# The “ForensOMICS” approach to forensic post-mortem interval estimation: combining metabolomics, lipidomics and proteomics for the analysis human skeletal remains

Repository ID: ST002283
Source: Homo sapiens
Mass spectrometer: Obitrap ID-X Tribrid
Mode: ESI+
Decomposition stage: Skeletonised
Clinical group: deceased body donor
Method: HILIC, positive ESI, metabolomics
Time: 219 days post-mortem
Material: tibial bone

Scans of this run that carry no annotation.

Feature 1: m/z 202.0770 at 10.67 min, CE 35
98.0127 3
111.1489 3
128.9863 3
202.0769 100

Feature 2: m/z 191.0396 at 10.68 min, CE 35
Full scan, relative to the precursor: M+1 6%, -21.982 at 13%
58.0649 10
59.0725 6
156.0448 6
173.0288 14
191.0395 100

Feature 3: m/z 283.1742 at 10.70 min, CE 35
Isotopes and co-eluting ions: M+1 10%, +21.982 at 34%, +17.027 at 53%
70.0647 100
75.0094 65
104.1255 72
146.8821 78
147.1595 75
185.2239 79

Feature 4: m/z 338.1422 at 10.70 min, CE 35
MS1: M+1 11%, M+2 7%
60.9764 5
195.1999 5
207.8698 5
264.2269 5
338.1424 100

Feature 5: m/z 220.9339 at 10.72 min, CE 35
75.9119 41
90.9762 95
117.0421 36
132.1773 35
133.0367 61
134.0399 73
146.0682 65
147.0716 100
161.9077 41

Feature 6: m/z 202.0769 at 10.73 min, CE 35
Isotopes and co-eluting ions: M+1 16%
58.0649 3
120.8729 3
150.0286 4
202.0769 100

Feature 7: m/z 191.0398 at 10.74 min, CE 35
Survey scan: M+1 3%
55.0339 14
58.0648 20
59.9926 17
173.0290 24
173.0707 15
191.0394 100

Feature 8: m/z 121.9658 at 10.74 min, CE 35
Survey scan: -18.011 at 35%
52.9113 53
54.0753 60
77.0120 52
93.0566 100

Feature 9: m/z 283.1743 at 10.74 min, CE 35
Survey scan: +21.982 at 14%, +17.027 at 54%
70.0648 100
88.0396 66
129.1015 92
155.1757 74
166.9729 65
216.2062 61
252.2269 71

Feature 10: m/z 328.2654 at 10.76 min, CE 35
75.0257 49
93.0361 78
98.9837 100
111.0042 26
116.0521 33
117.0724 32
140.8501 23
189.0883 28
194.2412 26
266.8458 25
266.9014 25
280.0056 23
284.7097 26
299.6859 27
303.8032 24
326.6892 22

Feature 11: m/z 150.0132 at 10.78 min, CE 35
52.8450 62
55.7719 61
59.8060 51
60.2880 57
62.9815 100
72.8143 56
91.6525 70
95.1860 57
106.0582 68
115.3104 55
116.9841 61
136.4417 56

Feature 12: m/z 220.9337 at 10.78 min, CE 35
53.1206 19
56.2213 17
61.6488 19
76.8344 19
81.0949 17
81.1467 20
90.9761 66
110.8204 19
123.7668 18
161.2653 17
173.4588 100

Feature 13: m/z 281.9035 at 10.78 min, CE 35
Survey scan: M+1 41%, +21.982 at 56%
57.0595 86
90.9760 100
159.1415 83
176.9269 77
180.0427 78
231.1707 99
236.2393 85

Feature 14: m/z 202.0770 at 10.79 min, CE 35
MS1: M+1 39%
55.0067 3
85.0825 3
139.1360 3
190.2442 3
198.1214 4
202.0770 100

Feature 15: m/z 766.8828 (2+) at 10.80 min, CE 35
150.3514 10
157.7210 9
173.4557 49
173.4670 14
173.4701 17
184.1485 9
195.4801 9
202.5267 10
236.1513 11
391.8057 11
766.8815 100
956.4493 14

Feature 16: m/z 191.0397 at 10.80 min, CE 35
51.4548 35
53.4774 32
57.5927 36
61.2982 35
64.5290 39
91.9201 40
106.9834 37
164.5558 37
173.4627 60
191.0395 100

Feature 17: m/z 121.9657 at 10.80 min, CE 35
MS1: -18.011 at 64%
93.0566 87
94.0644 100
102.0000 75
105.1279 74
107.0404 85
114.0716 72
119.1200 82

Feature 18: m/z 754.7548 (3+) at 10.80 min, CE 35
173.4595 57
175.3609 27
204.3058 28
205.8033 35
206.4066 29
207.7010 33
250.0417 32
267.9892 32
419.0578 34
845.0682 33
851.6661 43
954.5164 100
955.0099 67
955.5190 43
1018.5381 67
1574.4916 37
1917.7072 56

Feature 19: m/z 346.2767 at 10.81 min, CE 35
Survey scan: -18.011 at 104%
75.0256 61
78.0696 21
83.9084 24
93.0362 100
117.0725 57
146.8733 23
161.8832 31
200.1778 25
266.0680 23
304.2292 92
314.6787 22
316.8603 25
329.6819 27
337.3872 25

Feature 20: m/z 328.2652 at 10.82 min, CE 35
75.0257 43
89.0595 27
93.0364 80
98.9839 100
117.0726 36
118.9187 23
144.9141 25
213.2002 23

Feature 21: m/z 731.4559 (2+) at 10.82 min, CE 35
127.6869 35
133.0851 47
147.3350 65
147.3424 70
147.3510 75
147.3596 100
147.3666 76
147.3746 47
148.0518 38
173.4563 47
173.4637 75
187.9415 48
196.5125 47
269.6469 51
299.2054 50
328.2220 54
329.3680 49
432.4287 47
723.6698 54
871.4504 57
1074.5126 63

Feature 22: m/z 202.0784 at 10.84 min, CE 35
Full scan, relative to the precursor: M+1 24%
55.5361 3
60.3444 3
61.8418 3
67.1445 3
70.6133 3
80.6381 3
84.3612 3
139.8864 3
153.0099 3
173.4558 8
173.4643 6
174.4012 3
202.0768 100

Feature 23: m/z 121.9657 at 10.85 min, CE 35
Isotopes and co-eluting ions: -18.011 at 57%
66.0195 85
84.0519 81
93.0568 100

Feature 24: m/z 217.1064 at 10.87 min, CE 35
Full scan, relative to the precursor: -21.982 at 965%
55.0540 47
70.9083 38
80.9475 58
155.0697 100
156.0867 42
217.1046 51

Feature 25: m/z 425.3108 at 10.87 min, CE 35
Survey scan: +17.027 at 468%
219.8581 89
331.3733 85
373.2901 92
387.0362 100
400.8215 85
417.4448 100

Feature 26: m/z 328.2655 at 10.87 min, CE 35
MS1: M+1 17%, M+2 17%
63.8934 19
75.0257 46
89.0591 28
91.9892 21
93.0360 59
98.9836 100
117.0726 23
213.2154 21
283.1739 32

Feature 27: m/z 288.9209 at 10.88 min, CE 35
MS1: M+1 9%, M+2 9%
57.0695 56
90.9761 100
171.1373 92
220.9333 25

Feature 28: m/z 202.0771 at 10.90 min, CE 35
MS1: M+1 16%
60.0043 4
63.5004 3
72.6448 4
93.5023 4
104.4913 4
104.5776 3
126.9486 4
146.4612 3
173.4632 11
175.2862 4
193.7157 4
202.0769 100

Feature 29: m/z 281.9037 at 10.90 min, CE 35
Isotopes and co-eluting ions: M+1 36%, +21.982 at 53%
64.9987 52
90.9761 100
102.9143 55
150.9495 58
254.0420 98

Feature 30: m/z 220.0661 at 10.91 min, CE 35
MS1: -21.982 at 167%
84.9826 25
87.9765 31
159.0490 28
177.0601 100
220.0662 93

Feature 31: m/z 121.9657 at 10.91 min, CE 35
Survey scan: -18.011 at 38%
80.8684 60
90.0944 59
93.0568 100

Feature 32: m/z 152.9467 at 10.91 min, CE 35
53.0512 76
62.9515 75
80.9892 71
115.9975 70
150.9452 100

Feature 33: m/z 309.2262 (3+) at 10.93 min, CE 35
96.5931 8
99.8069 10
106.3143 8
109.3213 8
117.8963 9
144.8343 10
168.6823 11
173.4590 100
190.1709 11
193.9933 12
257.8748 15
278.1381 13
300.6191 15
321.6550 14
342.9666 15
349.2431 15
548.3831 15
573.0983 15
593.7927 14
876.5005 16

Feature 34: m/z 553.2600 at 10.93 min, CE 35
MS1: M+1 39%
87.8899 18
89.0594 23
171.0757 41
217.7797 21
286.1394 40
383.1919 53
500.0259 23
523.6602 27
533.3532 20
553.2593 100

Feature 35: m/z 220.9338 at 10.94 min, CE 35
65.6953 22
68.8600 19
89.3088 23
90.9763 100
132.3940 20
173.4600 41
182.5242 22

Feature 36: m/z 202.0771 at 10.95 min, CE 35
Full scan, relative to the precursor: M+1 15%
60.0677 3
93.0287 3
102.0910 3
202.0770 100

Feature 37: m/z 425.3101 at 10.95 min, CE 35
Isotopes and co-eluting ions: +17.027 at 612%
104.1361 100
108.9795 92
110.8835 98
127.0879 98
177.0752 94
181.8178 92
187.8707 98
200.7807 88

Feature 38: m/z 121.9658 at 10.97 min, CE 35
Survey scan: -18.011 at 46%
57.5611 91
76.8428 100
96.8808 92
100.5080 86
105.2780 92

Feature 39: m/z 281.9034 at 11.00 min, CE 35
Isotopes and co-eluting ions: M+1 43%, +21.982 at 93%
76.9399 89
145.0333 92
247.2921 100

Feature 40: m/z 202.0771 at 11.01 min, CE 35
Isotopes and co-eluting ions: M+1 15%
87.1033 3
102.0910 4
168.8577 3
175.2231 3
202.0769 100
